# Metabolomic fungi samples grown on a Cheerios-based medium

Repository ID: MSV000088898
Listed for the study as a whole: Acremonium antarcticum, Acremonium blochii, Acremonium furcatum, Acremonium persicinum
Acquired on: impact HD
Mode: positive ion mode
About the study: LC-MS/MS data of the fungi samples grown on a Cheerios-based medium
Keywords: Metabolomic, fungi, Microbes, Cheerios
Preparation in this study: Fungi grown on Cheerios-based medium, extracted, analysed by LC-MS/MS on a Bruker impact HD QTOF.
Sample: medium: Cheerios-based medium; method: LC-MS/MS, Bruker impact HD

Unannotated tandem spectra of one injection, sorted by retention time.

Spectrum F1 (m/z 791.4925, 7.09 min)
|Mass|I(rel)|
|:---|:---|
|791.4921|1.00|
|735.4282|0.05|
|736.4309|0.02|
|661.3562|0.01|
|737.4326|0.01|

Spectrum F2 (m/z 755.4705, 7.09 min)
|Mass|I(rel)|
|:---|:---|
|755.4707|1.00|
|699.4091|0.04|
|753.4568|0.02|
|700.4109|0.01|
|625.3365|0.01|

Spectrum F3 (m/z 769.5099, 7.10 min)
|Mass|I(rel)|
|:---|:---|
|333.0969|1.00|
|389.1599|0.64|
|315.0861|0.62|
|379.1024|0.56|
|445.2234|0.53|
|351.1074|0.50|
|287.0912|0.32|
|371.1490|0.27|
|435.1656|0.26|
|361.0918|0.21|
|343.1543|0.20|
|767.4720|0.20|
|269.0799|0.19|
|334.1002|0.18|
|305.1016|0.17|
|463.2328|0.15|
|390.1631|0.15|
|289.1066|0.15|
|407.1700|0.14|
|446.2253|0.13|
|317.1014|0.12|
|181.0495|0.12|

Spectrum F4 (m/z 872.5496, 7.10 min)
|Mass|I(rel)|
|:---|:---|
|872.5492|1.00|
|791.4934|0.04|
|816.4880|0.03|
|818.4976|0.02|
|792.4940|0.02|
|817.4865|0.01|
|101.0706|0.01|
|447.3199|0.01|
|295.1504|0.01|
|317.2117|0.01|
|599.4595|0.01|
|742.4179|0.01|
|209.0822|0.01|
|407.2398|0.01|
|353.1558|0.01|
|313.1613|0.01|
|381.1850|0.01|
|197.0778|0.01|
|481.3148|0.01|
|137.0563|0.01|
|597.4510|0.01|
|123.0406|0.01|

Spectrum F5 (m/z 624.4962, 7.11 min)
|Mass|I(rel)|
|:---|:---|
|624.4970|1.00|
|319.2234|0.19|
|621.4257|0.07|
|622.0280|0.07|
|308.2954|0.05|
|320.2272|0.03|
|622.4265|0.03|
|301.2139|0.03|
|306.2776|0.02|
|344.2567|0.02|
|123.0411|0.01|
|309.2923|0.01|
|323.1453|0.01|
|328.2632|0.01|
|137.0572|0.01|
|540.0057|0.01|
|109.1007|0.01|
|326.3008|0.01|
|193.0840|0.01|
|237.1058|0.01|
|267.1190|0.01|
|209.0777|0.01|

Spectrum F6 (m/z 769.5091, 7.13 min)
|Mass|I(rel)|
|:---|:---|
|333.0961|1.00|
|315.0853|0.76|
|445.2229|0.76|
|351.1066|0.66|
|379.1025|0.62|
|389.1594|0.57|
|767.4702|0.55|
|269.0796|0.53|
|343.1548|0.45|
|371.1487|0.45|
|287.0913|0.45|
|417.2265|0.34|
|361.0922|0.22|
|435.1641|0.22|
|446.2261|0.21|
|289.1069|0.20|
|305.1001|0.20|
|519.2971|0.19|
|407.1690|0.18|
|463.2332|0.18|
|241.0852|0.17|
|361.1638|0.17|

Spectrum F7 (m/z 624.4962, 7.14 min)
|Mass|I(rel)|
|:---|:---|
|624.4956|1.00|
|621.4323|0.12|
|344.2556|0.11|
|319.2253|0.07|
|622.4353|0.06|
|622.0287|0.05|
|345.2594|0.03|
|317.2078|0.02|
|346.2683|0.02|
|123.0411|0.01|
|320.2274|0.01|
|237.1095|0.01|
|306.2796|0.01|
|195.0990|0.01|
|311.1494|0.01|
|341.2041|0.01|
|209.0807|0.01|
|193.0834|0.01|
|197.0791|0.01|
|295.1515|0.01|
|221.1167|0.01|
|301.2128|0.01|

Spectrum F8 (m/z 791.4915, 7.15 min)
|Mass|I(rel)|
|:---|:---|
|791.4916|1.00|
|735.4281|0.05|
|736.4321|0.02|
|661.3563|0.01|

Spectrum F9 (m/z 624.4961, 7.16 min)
|Mass|I(rel)|
|:---|:---|
|624.4957|1.00|
|621.4313|0.34|
|622.4386|0.19|
|622.4749|0.14|
|344.2575|0.12|
|622.0286|0.09|
|319.2216|0.06|
|317.2086|0.06|
|123.0403|0.03|
|345.2584|0.02|
|209.0812|0.02|
|304.2640|0.02|
|137.0561|0.02|
|197.0771|0.02|
|346.2684|0.02|
|295.1508|0.02|
|195.1001|0.02|
|329.1571|0.02|
|193.0822|0.02|
|565.3747|0.01|
|181.0848|0.01|
|313.1592|0.01|

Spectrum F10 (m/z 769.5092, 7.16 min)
|Mass|I(rel)|
|:---|:---|
|269.0806|1.00|
|343.1537|0.54|
|417.2264|0.49|
|445.2213|0.27|
|371.1483|0.25|
|241.0851|0.25|
|315.1588|0.23|
|491.3009|0.21|
|519.2955|0.20|
|287.0912|0.17|
|270.0836|0.16|
|389.2319|0.14|
|361.1640|0.14|
|418.2311|0.13|
|315.0867|0.12|
|389.1607|0.12|
|767.4752|0.11|
|344.1563|0.10|
|766.5167|0.08|
|492.3037|0.07|
|446.2251|0.07|
|520.2982|0.06|

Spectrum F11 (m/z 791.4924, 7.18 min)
|Mass|I(rel)|
|:---|:---|
|791.4922|1.00|
|735.4297|0.05|
|736.4335|0.02|
|661.3590|0.01|

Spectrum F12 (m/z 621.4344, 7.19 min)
|Mass|I(rel)|
|:---|:---|
|621.4342|1.00|
|619.4186|0.36|
|317.2094|0.26|
|344.2566|0.08|
|336.2519|0.05|
|565.3699|0.04|
|318.2130|0.03|
|123.0413|0.02|
|563.3555|0.02|
|237.1111|0.02|
|329.1562|0.02|
|318.2397|0.02|
|342.2413|0.01|
|566.3758|0.01|
|209.0792|0.01|
|618.5194|0.01|
|337.2569|0.01|
|345.2587|0.01|
|491.2955|0.01|
|137.0580|0.01|
|179.0682|0.01|
|512.3713|0.01|
